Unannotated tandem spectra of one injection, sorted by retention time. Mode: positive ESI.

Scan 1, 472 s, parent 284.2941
[83.0877, 6], [111.9797, 10], [114.0927, 7], [115.1324, 7], [128.9801, 10], [139.1091, 11], [158.1578, 7], [175.9928, 5],
[178.8967, 8], [194.0219, 4], [196.9289, 7], [207.8758, 7], [220.0296, 7], [240.9038, 8], [241.8548, 12], [259.9569, 6],
[261.2309, 8], [284.2964, 100]

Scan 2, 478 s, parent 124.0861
[100.0346, 5], [124.0869, 100]

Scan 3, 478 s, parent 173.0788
[130.0631, 6], [130.9171, 9], [150.0097, 9], [171.0650, 7], [173.0766, 100]

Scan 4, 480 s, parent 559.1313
[90.9754, 8], [185.8863, 7], [224.1292, 12], [281.1660, 11], [287.0133, 10], [302.0603, 10], [337.1949, 8], [368.8613, 7],
[374.1012, 9], [379.9619, 12], [389.9974, 8], [441.1410, 9], [444.8832, 8], [481.2866, 8], [492.7102, 7], [495.6993, 8],
[498.6689, 8], [517.9231, 8], [519.1135, 10], [520.8386, 10], [549.7818, 6], [559.1285, 100]

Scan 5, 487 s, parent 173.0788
[130.0323, 9], [132.8871, 6], [163.9143, 10], [167.9798, 5], [168.9503, 7], [170.0411, 7], [173.0798, 100]

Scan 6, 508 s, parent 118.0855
[103.9549, 9], [118.0852, 100]

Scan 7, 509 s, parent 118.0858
[79.9346, 5], [93.0170, 7], [94.9401, 6], [118.0874, 100]

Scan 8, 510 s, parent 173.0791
[116.9706, 13], [128.9379, 7], [133.9280, 7], [155.9774, 7], [157.0714, 6], [169.9382, 6], [170.0884, 10], [173.0773, 100]

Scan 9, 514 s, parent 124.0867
[116.9752, 6], [124.0864, 100]

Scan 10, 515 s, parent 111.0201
[87.0011, 18], [88.0042, 50], [97.0073, 61], [100.0118, 36], [100.1294, 41], [106.0146, 100], [109.0128, 24]

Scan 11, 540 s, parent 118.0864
[74.9368, 7], [118.0851, 100]

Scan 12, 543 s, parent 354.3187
[89.0412, 12], [95.0144, 13], [99.0621, 17], [100.0642, 9], [113.0748, 7], [131.0869, 16], [147.0828, 9], [161.0848, 7],
[164.9164, 7], [172.0605, 8], [226.9560, 8], [246.2292, 9], [278.0184, 7], [313.2809, 6], [315.1853, 15], [331.2409, 11],
[331.3064, 43], [331.9182, 8], [333.3047, 21], [349.3092, 10], [350.3166, 7], [354.3181, 100]

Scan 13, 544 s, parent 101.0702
[97.0279, 13], [101.0693, 100]

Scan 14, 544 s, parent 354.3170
[75.0269, 10], [77.0052, 7], [95.0155, 14], [103.0582, 7], [130.0798, 10], [132.9664, 7], [132.9855, 10], [151.0359, 7],
[159.1142, 8], [184.0703, 6], [201.0602, 8], [208.8957, 11], [216.9370, 10], [226.1166, 10], [244.2097, 6], [275.8568, 14],
[313.2385, 10], [314.7509, 8], [331.3015, 100], [332.3092, 41], [349.3085, 28], [354.3219, 66]

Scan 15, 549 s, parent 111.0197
[87.0022, 11], [88.0062, 11], [97.0100, 100], [99.0130, 17], [99.8586, 14], [100.0134, 20], [106.0141, 47], [107.0144, 9],
[109.0199, 63], [111.0197, 21]

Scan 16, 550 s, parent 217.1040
[111.1076, 6], [133.9302, 9], [135.9142, 4], [176.9574, 8], [192.9690, 6], [198.9379, 10], [201.0969, 5], [217.1054, 100]

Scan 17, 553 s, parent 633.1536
[138.9785, 7], [169.0168, 4], [220.8623, 4], [279.9795, 3], [285.0265, 3], [355.0803, 4], [357.0710, 11], [366.9733, 4],
[372.1022, 5], [373.0695, 5], [374.0928, 5], [387.8729, 4], [464.7587, 4], [501.0595, 5], [569.8362, 4], [572.9114, 4],
[607.1934, 5], [610.8201, 4], [620.3557, 6], [630.1983, 3], [631.4394, 4], [633.1499, 100]

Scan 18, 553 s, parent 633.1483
[210.0094, 4], [224.0640, 4], [252.8348, 4], [271.1281, 4], [297.0779, 3], [299.0617, 4], [301.8959, 4], [303.1428, 4],
[304.2535, 4], [329.0427, 4], [355.0576, 4], [371.1111, 4], [373.1057, 8], [391.0913, 3], [447.1130, 5], [461.3038, 4],
[546.6190, 5], [585.5424, 4], [586.5745, 4], [598.7310, 3], [630.9772, 4], [633.1485, 100]

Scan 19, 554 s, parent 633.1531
[135.0526, 4], [180.1001, 4], [220.8686, 3], [247.1984, 4], [269.8733, 3], [287.0009, 3], [299.0844, 5], [302.2292, 4],
[312.1268, 4], [328.7081, 3], [354.0656, 4], [372.1090, 6], [373.0927, 5], [374.0989, 5], [561.9501, 4], [576.9683, 4],
[610.0747, 3], [629.4448, 4], [630.2136, 3], [630.2957, 4], [631.4215, 6], [633.1503, 100]

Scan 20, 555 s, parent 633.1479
[124.9997, 3], [130.9991, 3], [132.9788, 5], [184.8873, 4], [226.9050, 5], [239.9707, 4], [246.9106, 3], [280.9644, 7],
[285.0121, 6], [299.0654, 3], [314.8429, 4], [355.0710, 4], [358.0695, 3], [372.0814, 3], [373.0715, 3], [464.8371, 4],
[495.9038, 3], [521.5035, 4], [598.6525, 3], [617.1245, 3], [617.4028, 4], [633.1494, 100]

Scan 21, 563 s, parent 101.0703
[98.0097, 15], [101.0704, 100]

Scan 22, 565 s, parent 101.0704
[98.0066, 13], [101.0701, 100]

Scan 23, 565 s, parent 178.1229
[91.0557, 7], [153.9209, 6], [153.9359, 9], [178.1252, 100]

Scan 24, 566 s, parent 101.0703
[100.0692, 7], [100.0848, 8], [100.5071, 9], [101.0704, 100]

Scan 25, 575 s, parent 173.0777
[110.9735, 4], [148.9695, 11], [168.9182, 6], [169.9480, 4], [173.0779, 100]

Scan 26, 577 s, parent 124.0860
[96.9414, 4], [124.0857, 100]

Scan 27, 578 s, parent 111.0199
[77.9978, 22], [86.0804, 20], [97.0064, 100], [100.0082, 57], [105.9784, 23], [106.0136, 93], [107.0118, 26], [107.9533, 9],
[109.0159, 60], [111.0192, 25]

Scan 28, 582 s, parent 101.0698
[98.0073, 20], [101.0698, 100]

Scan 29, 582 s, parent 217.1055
[80.9457, 14], [96.9338, 5], [151.9353, 3], [153.9358, 4], [160.1075, 3], [163.0189, 4], [217.1054, 100]

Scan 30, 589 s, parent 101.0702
[98.0082, 8], [99.0070, 6], [101.0691, 100]

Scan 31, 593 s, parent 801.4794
[124.9986, 6], [132.9893, 4], [174.9992, 5], [181.1040, 4], [181.1227, 8], [184.0733, 30], [184.9006, 5], [185.1159, 4],
[199.1304, 6], [221.1204, 4], [301.1364, 5], [397.2650, 6], [405.2221, 9], [406.2306, 5], [419.2415, 20], [619.5646, 4],
[722.8689, 6], [734.6788, 5], [735.6854, 4], [780.4941, 10], [798.5153, 7], [801.4787, 100]

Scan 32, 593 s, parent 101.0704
[97.5112, 4], [101.0702, 100]

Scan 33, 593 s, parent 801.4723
[121.0225, 5], [184.0731, 22], [199.1335, 7], [207.1006, 4], [221.1164, 6], [226.9479, 5], [354.0768, 5], [384.2376, 3],
[397.2533, 4], [405.2194, 7], [406.0112, 3], [416.8340, 4], [419.2472, 5], [420.2429, 4], [512.6083, 4], [574.8137, 3],
[603.3000, 4], [603.3458, 5], [779.4958, 5], [780.4886, 3], [797.5215, 6], [801.4761, 100]

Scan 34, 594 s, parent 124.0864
[83.0599, 4], [124.0861, 100]

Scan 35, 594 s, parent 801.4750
[146.9849, 5], [167.1021, 4], [181.1215, 15], [184.0726, 30], [184.8852, 4], [191.9018, 4], [199.1317, 13], [201.1384, 5],
[221.1166, 15], [313.2721, 5], [321.9156, 5], [419.2547, 8], [419.7407, 4], [502.3544, 8], [582.8568, 5], [603.3528, 7],
[604.3459, 8], [614.6995, 4], [651.3551, 8], [779.5056, 8], [780.5139, 7], [801.4764, 100]

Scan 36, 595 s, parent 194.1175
[84.0808, 7], [124.9615, 4], [135.0054, 9], [135.0418, 9], [151.0977, 9], [188.9926, 6], [194.1190, 100]

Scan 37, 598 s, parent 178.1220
[119.0481, 16], [135.0890, 7], [178.1249, 100]

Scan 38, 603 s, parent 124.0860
[122.8739, 2], [123.0891, 15], [123.9669, 3], [124.0862, 100], [124.1277, 2]

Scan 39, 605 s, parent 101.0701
[98.0069, 5], [101.0702, 100]

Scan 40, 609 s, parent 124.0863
[83.0572, 1], [124.0862, 100]

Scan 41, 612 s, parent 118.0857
[92.5024, 10], [118.0857, 100]

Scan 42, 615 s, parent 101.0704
[98.0056, 23], [101.0700, 100]

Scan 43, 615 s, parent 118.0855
[94.9435, 7], [118.0851, 100]

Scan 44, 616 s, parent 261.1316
[80.9482, 5], [135.0017, 10], [164.0906, 6], [177.1181, 10], [183.9846, 12], [184.8795, 13], [202.1030, 12], [203.1005, 10],
[215.8891, 9], [220.8645, 9], [243.0748, 5], [246.1429, 20], [257.0200, 7], [259.1234, 22], [261.1292, 100]

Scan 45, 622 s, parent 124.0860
[123.0641, 1], [123.0893, 13], [123.9620, 2], [124.0437, 3], [124.0867, 100]

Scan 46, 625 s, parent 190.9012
[87.9758, 52], [107.0599, 100], [117.9538, 55], [149.0960, 82], [149.9297, 64], [151.0863, 39], [167.9351, 73], [172.9780, 70]

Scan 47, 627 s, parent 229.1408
[146.0839, 9], [163.9421, 11], [184.8872, 5], [187.9845, 7], [190.0998, 8], [199.0854, 8], [210.0348, 8], [229.1403, 100]

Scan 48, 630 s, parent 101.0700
[97.9928, 4], [101.0706, 100]

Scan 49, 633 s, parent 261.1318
[99.0806, 81], [136.0781, 92], [140.1052, 62], [157.0956, 42], [175.0715, 73], [180.1347, 65], [201.1594, 100], [218.1350, 54],
[222.8637, 92]

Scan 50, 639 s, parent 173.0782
[153.9570, 7], [155.0641, 9], [173.0778, 100]

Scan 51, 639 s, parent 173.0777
[130.0664, 13], [131.0571, 5], [132.9882, 7], [151.9422, 7], [154.0937, 6], [173.0786, 100]

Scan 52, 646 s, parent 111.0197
[79.0011, 25], [88.0040, 44], [97.0077, 53], [97.0887, 29], [98.0068, 30], [100.0111, 48], [102.9538, 23], [106.0143, 100],
[106.0599, 13], [107.0127, 31], [109.0203, 43], [111.0179, 22]

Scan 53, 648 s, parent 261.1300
[80.9471, 21], [90.9765, 8], [140.0457, 10], [182.8955, 9], [184.8894, 5], [200.1174, 9], [220.8644, 11], [230.8967, 12],
[233.8876, 13], [261.1326, 100]

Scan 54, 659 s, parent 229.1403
[84.9094, 15], [148.0839, 7], [163.9592, 10], [181.9740, 7], [184.8866, 8], [186.9297, 9], [188.9075, 9], [189.1131, 12],
[189.2094, 5], [229.1384, 100]

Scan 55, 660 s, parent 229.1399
[109.0482, 8], [119.9799, 9], [181.9484, 4], [184.8866, 7], [186.9796, 5], [188.0812, 6], [189.1025, 11], [229.1403, 100]

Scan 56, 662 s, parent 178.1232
[91.0517, 16], [92.0597, 7], [94.8987, 11], [119.0489, 20], [153.9333, 14], [155.9372, 7], [161.0458, 8], [172.9180, 8],
[178.1247, 100]

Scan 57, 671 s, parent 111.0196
[83.0598, 10], [83.9913, 11], [87.0052, 9], [88.0004, 23], [91.0063, 16], [97.0092, 96], [97.1230, 10], [97.9891, 13],
[98.0074, 33], [100.0088, 23], [106.0143, 100], [107.0098, 24], [109.0403, 14]

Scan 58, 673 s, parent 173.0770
[130.0611, 41], [132.9336, 7], [173.0764, 100]

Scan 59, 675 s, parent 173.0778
[128.1048, 6], [130.0643, 23], [173.0786, 100]

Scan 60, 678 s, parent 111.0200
[78.9986, 7], [87.0040, 17], [88.0026, 12], [97.0085, 100], [98.0091, 31], [100.0079, 12], [106.0131, 40], [107.0173, 12]

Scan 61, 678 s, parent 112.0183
[88.0017, 52], [89.0026, 25], [97.0094, 100], [98.0050, 18], [98.8770, 7], [100.0159, 21], [101.0103, 7], [101.1387, 11],
[102.9546, 7], [106.0146, 69], [107.0119, 11], [109.0159, 35]

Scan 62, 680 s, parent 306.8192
[80.9470, 41], [82.9441, 26], [89.9957, 5], [90.9760, 11], [143.0838, 12], [148.9413, 10], [192.8926, 8], [213.2372, 9],
[217.8854, 10], [240.9034, 12], [269.0933, 11], [304.8342, 8], [305.1557, 100], [305.3032, 10], [306.8174, 14]

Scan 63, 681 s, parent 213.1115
[130.0848, 10], [211.0855, 12], [213.1129, 100]

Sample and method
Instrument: maXis
This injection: run type: pooled QC
Dataset: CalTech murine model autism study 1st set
